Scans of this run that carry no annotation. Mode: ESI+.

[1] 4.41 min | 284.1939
130.064 11
145.051 8
146.058 13
151.045 7
156.077 7
158.056 42
159.068 100
160.072 30
162.055 13
167.070 8
170.090 6
172.075 47
173.086 7
175.062 28
176.069 8
177.043 5
183.066 15
184.073 42
185.080 14
188.068 12
197.080 6
198.090 80
199.095 8
200.097 8
212.108 16
226.123 14
240.130 11
275.694 4

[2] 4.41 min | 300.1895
103.055 6
133.101 4
145.051 5
146.056 8
155.067 4
158.058 13
159.067 43
160.073 8
171.064 7
172.076 40
173.081 20
175.058 24
176.061 5
183.073 7
184.074 15
186.087 14
191.111 6
197.096 4
198.089 19
200.123 4
202.121 4
211.092 4
212.101 12
216.103 14
268.889 7
272.171 4
282.182 4
298.214 100

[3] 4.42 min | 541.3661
270.184 100
271.186 19
272.199 75
273.202 16

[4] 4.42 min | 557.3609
130.096 3
159.065 6
167.969 2
172.066 3
184.075 4
186.086 5
230.154 3
243.125 3
270.184 100
271.193 24
272.198 75
273.207 11
274.215 3
284.198 15
285.227 2
286.182 11
287.188 3
288.191 56
289.190 5
298.214 4
311.164 4
315.010 2
347.068 3
378.121 3
391.676 3
485.155 3
497.148 5
517.229 3

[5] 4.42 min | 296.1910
111.080 14
140.920 16
145.051 18
158.060 17
159.067 100
160.067 35
162.066 20
172.077 59
173.088 15
175.056 11
183.067 19
184.081 36
186.092 16
196.068 17
198.091 14
199.097 13
209.085 11
211.072 18
244.070 11
262.148 14
292.975 14

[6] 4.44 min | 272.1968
158.058 4
159.068 100
160.071 11
168.080 5
172.075 48
173.080 11
175.064 5
184.075 40
185.082 24
186.089 7
198.091 2
200.105 2
270.186 63

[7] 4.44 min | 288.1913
146.058 2
147.066 2
158.060 11
159.068 100
160.071 9
162.054 21
172.075 31
173.081 6
175.061 10
176.067 3
184.076 3
186.090 26
187.097 3
188.070 3
198.091 3
200.104 4
214.122 5
270.185 5
286.180 7

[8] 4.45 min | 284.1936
130.064 11
145.051 6
146.057 11
147.061 6
158.060 14
159.066 100
160.072 17
162.053 18
171.064 8
172.073 41
173.084 7
174.053 23
175.062 41
176.069 11
177.043 5
183.060 25
184.076 45
185.083 7
186.058 19
187.105 6
188.069 18
198.089 58
199.098 17
201.089 6
212.112 13
214.113 6
240.137 6
269.179 6

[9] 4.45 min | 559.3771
144.077 3
161.077 3
162.058 3
168.118 2
186.087 3
189.862 3
198.082 2
270.185 65
271.184 14
272.199 100
273.206 20
274.194 2
284.187 2
286.178 9
288.196 88
289.198 22
290.190 3
305.981 3
315.780 4
363.941 2
370.942 2
412.807 3
431.746 3

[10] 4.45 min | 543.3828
100.982 2
143.123 2
158.058 2
159.061 2
172.075 3
184.075 2
185.087 2
187.088 3
195.070 2
233.162 2
236.218 2
252.102 2
259.288 2
268.007 2
270.184 45
271.188 12
272.200 100
273.202 16
284.205 3
288.195 4
289.204 2
292.028 2
340.215 3
416.142 3
488.489 2
523.264 2

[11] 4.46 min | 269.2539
158.063 2
159.068 48
160.074 4
168.080 8
172.074 36
173.082 7
184.075 100
185.082 42
186.089 13
198.091 9
199.096 3
200.102 2

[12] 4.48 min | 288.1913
130.064 3
144.045 4
146.058 7
147.065 2
158.059 9
159.068 100
160.070 12
162.055 23
163.061 3
172.076 23
173.080 5
175.062 28
176.070 5
183.072 3
184.073 6
185.083 2
186.090 29
187.092 3
188.071 9
189.078 3
198.091 6
200.107 4
214.125 3
228.135 3
240.138 2
270.185 8
271.192 3
286.180 21

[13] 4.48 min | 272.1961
130.063 2
146.059 4
158.060 4
159.069 86
160.072 13
168.080 7
172.075 48
173.081 10
175.062 8
184.076 55
185.082 34
186.089 12
188.071 2
198.091 8
199.097 2
200.104 3
270.186 100

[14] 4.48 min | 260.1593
104.048 3
130.066 5
131.073 3
146.058 20
147.065 18
148.068 2
158.086 3
159.062 3
161.045 3
162.050 2
168.996 2
172.092 3
174.046 3
175.063 100
176.063 10
177.069 3
184.069 2
186.054 13
187.061 12
188.072 24
189.075 7
190.091 2
192.056 2
202.086 2
214.121 3
255.760 3
258.148 8

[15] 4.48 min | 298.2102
84.998 5
141.102 4
146.059 5
158.054 6
158.928 4
159.068 84
160.072 25
172.076 100
173.080 16
175.061 11
180.170 5
183.086 5
184.076 10
185.092 5
186.089 20
188.066 6
197.088 5
198.090 6
199.099 19
200.106 8
202.077 5
211.082 7
212.116 5
225.097 4
234.000 5
255.159 6
256.203 5
296.204 26

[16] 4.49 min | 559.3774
117.091 5
133.080 5
171.992 6
187.045 9
211.101 6
265.962 7
270.187 79
271.184 6
272.201 100
273.202 9
286.184 12
288.197 55
289.201 33
292.203 6
298.221 5
300.101 5
319.986 9
397.261 8
434.892 8
502.880 7
536.087 7

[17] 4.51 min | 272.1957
145.051 2
146.059 3
158.062 5
159.068 88
160.071 12
168.079 9
169.084 2
172.076 60
173.082 9
175.064 9
184.076 77
185.081 40
186.088 16
187.092 3
198.091 4
270.186 100

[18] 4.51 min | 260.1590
98.007 3
120.979 3
131.073 3
133.058 2
146.062 10
147.066 20
159.058 3
162.066 3
172.076 3
174.058 4
175.061 100
176.067 10
177.087 2
181.053 3
182.058 3
186.054 37
187.054 8
188.069 20
189.077 10
189.143 3
199.089 2
202.107 2
210.906 5
211.129 2
212.149 2
214.084 2
258.149 13

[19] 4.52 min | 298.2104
130.068 3
146.059 7
158.064 8
159.069 100
160.073 13
161.062 4
162.058 11
172.075 97
173.075 10
174.081 5
176.075 7
183.065 5
184.069 21
185.085 7
186.087 9
196.829 4
197.079 3
198.092 20
199.093 9
200.107 6
210.098 5
211.095 5
214.121 3
224.122 4
226.121 4
236.111 3
242.153 6
296.201 26

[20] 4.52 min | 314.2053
110.075 15
132.045 16
146.063 20
150.061 17
158.059 44
159.069 100
160.068 32
162.053 26
172.076 61
174.056 25
175.061 34
176.079 47
183.065 27
184.074 83
185.077 14
187.098 19
196.079 13
198.092 28
201.109 14
202.113 15
210.096 22
211.094 26
216.103 14
225.039 12
252.154 15
254.152 14
272.193 12
312.190 30

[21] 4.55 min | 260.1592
127.054 2
146.059 24
147.068 9
156.045 4
158.058 4
159.070 5
162.050 4
172.075 2
174.052 7
175.062 100
177.069 2
186.055 20
188.068 11
189.078 10
201.081 2
203.084 3
214.083 2
214.149 3
258.153 12

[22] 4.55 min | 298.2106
143.100 3
144.047 4
145.043 4
158.065 7
159.067 100
160.074 13
161.072 3
162.058 3
172.074 83
173.079 34
175.063 4
183.073 4
184.073 22
185.086 9
186.084 10
187.167 4
188.069 6
198.088 18
199.095 4
200.120 5
210.097 6
212.101 9
215.120 3
225.115 4
226.130 4
235.083 3
256.205 4
296.201 15

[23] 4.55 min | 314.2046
132.043 18
144.039 13
148.037 13
158.056 56
159.065 100
160.078 33
162.051 27
172.073 77
173.083 25
174.057 45
175.064 54
176.074 14
183.072 20
184.073 69
185.067 26
186.087 24
188.070 66
196.074 31
198.095 37
199.093 17
200.066 13
210.097 14
212.105 11
213.124 12
216.099 15
296.200 18
299.217 13
312.198 16

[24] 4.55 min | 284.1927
145.043 4
146.060 13
147.066 4
159.068 45
160.073 10
162.051 7
168.081 6
172.077 13
174.051 19
175.062 100
176.060 6
183.069 4
184.072 24
185.078 10
186.055 64
188.069 39
189.073 4
198.092 19
199.097 4
200.072 4
202.081 9
210.088 5
214.130 5
226.114 4
235.093 4
240.143 5
282.189 4
284.196 41

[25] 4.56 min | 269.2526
146.060 4
156.037 2
159.068 67
160.071 6
161.134 2
168.079 7
169.083 3
170.065 2
172.074 27
173.085 3
183.073 3
184.074 100
185.083 48
186.091 18
198.092 11
199.097 3
200.095 3

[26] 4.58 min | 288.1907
118.065 3
130.063 6
144.045 3
146.061 19
147.066 16
148.073 4
158.058 15
159.067 65
160.069 6
162.055 15
172.073 16
173.076 5
174.054 10
175.062 100
176.066 17
184.076 5
186.064 16
188.069 41
189.078 6
198.092 4
201.084 3
214.117 4
215.091 3
216.099 3
270.185 3
286.182 70

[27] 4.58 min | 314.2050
146.060 28
158.059 31
159.067 73
161.072 11
162.054 36
172.074 100
173.078 12
175.061 12
176.069 15
183.068 12
184.073 72
185.082 39
186.091 12
188.069 18
196.076 19
198.091 44
200.102 12
201.088 11
202.089 13
210.087 10
216.108 16
226.135 10
230.119 14
242.142 11
296.206 17
296.906 11
298.211 23
312.192 40

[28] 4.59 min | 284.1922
120.040 3
132.038 4
146.056 43
147.064 6
156.080 6
159.068 28
160.076 5
172.074 4
173.079 4
174.055 26
175.062 79
176.072 10
183.064 6
184.073 16
186.055 100
188.070 35
196.068 3
198.085 10
199.077 7
200.068 6
201.078 5
202.083 14
212.101 5
215.086 4
216.105 7
226.129 3
230.115 6
254.150 3

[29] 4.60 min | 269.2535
68.020 4
120.040 2
130.064 5
134.991 2
154.068 3
158.064 4
159.068 47
160.069 6
161.077 2
168.080 9
170.065 2
172.073 40
173.082 12
175.062 6
183.064 4
184.072 100
185.083 48
186.085 6
188.074 4
189.090 3
193.888 2
196.077 3
198.080 5
200.106 3
202.085 3
214.120 3

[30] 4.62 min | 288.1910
120.050 3
130.067 3
146.059 19
147.066 14
158.061 3
159.067 24
160.073 6
162.055 6
172.076 13
173.081 3
174.056 8
175.062 100
176.067 9
186.057 31
187.061 4
188.070 20
189.079 8
198.089 2
202.082 5
215.092 2
286.182 48

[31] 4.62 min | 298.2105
130.067 3
145.051 5
158.059 3
159.066 88
160.068 10
172.073 100
173.080 34
175.061 3
176.073 2
183.071 3
184.071 9
185.079 8
186.085 4
196.080 3
198.090 12
199.094 3
200.103 10
210.088 6
211.092 5
212.112 3
296.200 18

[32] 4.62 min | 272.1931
88.039 3
120.950 2
130.065 2
131.069 3
146.062 2
147.070 7
156.085 2
158.055 4
159.067 81
160.069 13
168.079 6
172.014 3
172.075 40
173.093 7
174.088 4
175.059 21
176.084 2
184.074 62
185.081 31
186.059 20
188.070 6
188.999 3
189.072 4
198.087 5
199.091 4
200.070 5
216.093 5
270.185 100

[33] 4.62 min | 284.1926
117.077 6
118.065 10
129.081 4
130.067 9
142.057 4
146.059 47
147.064 27
159.069 17
160.972 5
162.067 4
172.074 12
174.056 14
175.061 100
176.073 12
184.074 25
185.079 12
186.056 91
187.080 5
188.066 14
189.077 4
198.089 15
200.068 8
201.077 4
202.088 10
212.103 4
213.059 6
221.211 5
230.164 5

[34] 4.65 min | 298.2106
145.051 3
158.058 8
159.067 75
160.072 13
172.076 100
173.080 20
183.064 3
184.074 6
185.083 4
186.089 11
198.088 5
199.098 4
200.102 2
210.095 2
211.093 2
212.108 2
296.199 15

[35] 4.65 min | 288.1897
130.064 2
133.052 3
146.060 13
147.068 18
158.060 3
159.067 16
160.069 5
161.048 2
162.052 5
172.075 7
173.075 3
174.053 9
175.062 100
176.065 11
186.056 19
187.058 3
188.070 30
189.078 3
200.076 2
202.086 6
286.186 53

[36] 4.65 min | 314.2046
130.066 4
158.060 14
159.067 100
160.073 21
162.055 26
172.075 76
173.082 10
174.057 8
175.062 25
176.068 9
183.063 9
184.074 23
185.079 7
186.090 14
188.070 10
196.072 5
198.090 16
199.099 5
202.084 13
210.093 10
212.105 7
213.106 6
216.101 8
217.100 5
224.099 5
226.118 5
230.124 5
296.200 19

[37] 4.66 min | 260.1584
78.054 3
93.060 3
119.070 4
130.067 3
146.057 7
147.072 8
159.067 8
175.062 100
176.067 13
186.055 15
188.070 14
189.060 4
191.068 3
192.065 3
195.071 3
201.086 5
202.081 3
234.947 3
235.084 3
258.155 2

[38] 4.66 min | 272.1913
84.078 6
117.057 7
119.072 7
146.059 6
147.064 8
159.067 69
160.057 7
165.017 6
168.086 6
172.073 32
173.085 6
175.062 30
183.065 10
184.074 37
185.083 56
186.055 39
187.063 4
188.069 6
190.091 5
196.070 10
197.966 4
198.096 5
200.061 9
212.149 6
270.181 100

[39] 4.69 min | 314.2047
146.060 8
158.057 29
159.067 100
160.075 26
162.053 22
172.075 63
173.081 11
174.054 13
175.060 25
176.066 18
183.068 12
184.075 35
185.083 7
186.089 10
188.068 17
189.076 7
196.073 10
197.079 8
198.091 27
199.095 7
200.104 8
210.095 8
211.098 7
212.104 15
216.103 17
296.201 17
297.199 6
312.197 8

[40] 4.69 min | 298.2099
146.061 3
158.058 4
159.067 90
160.074 9
172.074 100
173.081 24
174.083 3
175.061 3
183.068 6
184.077 11
185.079 6
186.092 7
196.081 3
198.089 11
199.098 7
200.103 4
210.089 3
211.094 3
212.103 4
214.118 2
224.107 2
296.199 33

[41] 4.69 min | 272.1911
130.061 7
146.060 9
147.062 8
158.051 8
159.067 61
160.072 35
161.078 7
162.050 7
167.087 12
168.080 9
172.076 86
173.078 27
174.080 13
175.061 47
184.076 89
185.082 28
186.079 22
187.089 7
188.070 21
189.073 7
198.089 11
200.077 8
201.072 16
210.795 8
214.121 9
222.028 9
256.157 7
270.184 100

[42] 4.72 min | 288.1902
146.058 12
147.067 15
148.070 2
159.068 4
162.053 3
172.076 3
174.056 2
175.062 100
176.066 12
186.055 16
187.055 2
188.069 28
189.075 11
190.081 2
200.073 2
202.085 5
219.173 4
286.184 19

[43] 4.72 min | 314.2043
146.058 13
156.077 4
158.060 9
159.069 49
160.071 18
162.056 10
172.076 14
173.082 4
174.058 6
175.064 13
183.067 6
184.077 15
185.080 6
188.068 15
189.076 4
196.075 7
198.092 24
210.098 5
212.109 9
214.121 5
216.094 8
228.109 5
230.116 4
238.116 3
296.197 12
297.203 3
310.997 5
314.208 100

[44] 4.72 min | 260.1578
103.055 6
104.041 6
129.059 6
130.063 9
133.058 8
146.057 26
147.064 15
159.029 9
160.068 8
162.058 6
170.016 9
171.065 5
175.063 100
176.071 15
184.075 8
186.058 19
187.051 6
188.073 11
189.068 5
192.064 5
196.909 6
200.061 5
202.088 12
215.129 5
252.964 6
258.144 14

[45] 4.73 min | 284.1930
118.066 6
132.045 3
146.057 27
147.066 18
148.068 3
159.069 22
160.070 6
172.075 10
174.053 19
175.061 61
184.075 17
185.079 4
186.054 100
188.068 23
189.079 6
190.095 4
192.065 3
198.087 7
199.081 6
200.067 18
201.075 9
202.082 12
214.113 5
216.107 5
231.093 3
241.103 4
258.150 3
284.196 28

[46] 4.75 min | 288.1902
130.064 2
133.053 2
146.060 10
147.068 14
174.054 4
175.063 100
176.067 10
186.054 12
187.056 3
188.071 24
189.077 7
202.085 4
286.182 19

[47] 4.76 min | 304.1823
146.067 6
147.064 17
154.069 7
155.060 10
159.070 7
160.076 18
172.076 10
174.046 11
175.063 100
176.066 8
177.061 6
178.038 7
187.054 10
188.070 14
189.073 9
200.066 10
202.081 6
203.093 7
212.232 7
214.093 9
221.089 6
271.174 9
286.189 9
301.234 6
302.213 28

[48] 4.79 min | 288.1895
130.066 3
146.058 12
147.067 13
158.058 2
159.064 3
162.053 2
172.074 2
174.055 4
175.063 100
176.066 13
177.070 3
186.055 35
187.056 5
188.071 32
189.076 6
200.076 4
202.084 5
286.181 48

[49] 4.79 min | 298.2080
133.051 6
145.062 7
146.059 13
158.063 11
159.068 76
160.073 23
172.074 100
173.082 36
174.049 12
175.062 11
183.066 8
184.077 27
185.080 17
186.092 26
189.074 11
196.074 10
197.089 6
198.089 17
200.103 8
203.021 6
209.077 6
210.090 17
211.100 11
216.103 5
226.131 6
238.124 5
245.103 8
296.202 82

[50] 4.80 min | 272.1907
94.023 13
146.059 8
147.062 12
158.059 18
159.066 34
164.053 17
167.128 10
172.076 70
173.084 12
174.050 7
175.061 17
176.070 10
184.077 100
185.089 12
186.055 21
188.069 20
191.897 8
198.092 8
199.103 13
200.071 8
202.086 10
212.121 9
228.129 8
270.184 51
270.315 9

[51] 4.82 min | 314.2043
130.066 9
146.061 28
147.063 22
158.060 26
159.068 100
160.073 24
162.053 29
163.058 9
172.075 88
173.074 8
174.053 42
175.062 50
176.073 19
183.070 20
184.075 64
185.081 34
186.063 29
188.070 40
198.090 77
199.096 34
202.084 16
212.107 20
216.103 9
226.120 10
240.138 11
282.179 11
296.204 27
312.229 13

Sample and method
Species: Pseudomonas aeruginosa
Mass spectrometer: microTOF LC
Extract: ethyl acetate/methanol
Strain: PA14
Genotype: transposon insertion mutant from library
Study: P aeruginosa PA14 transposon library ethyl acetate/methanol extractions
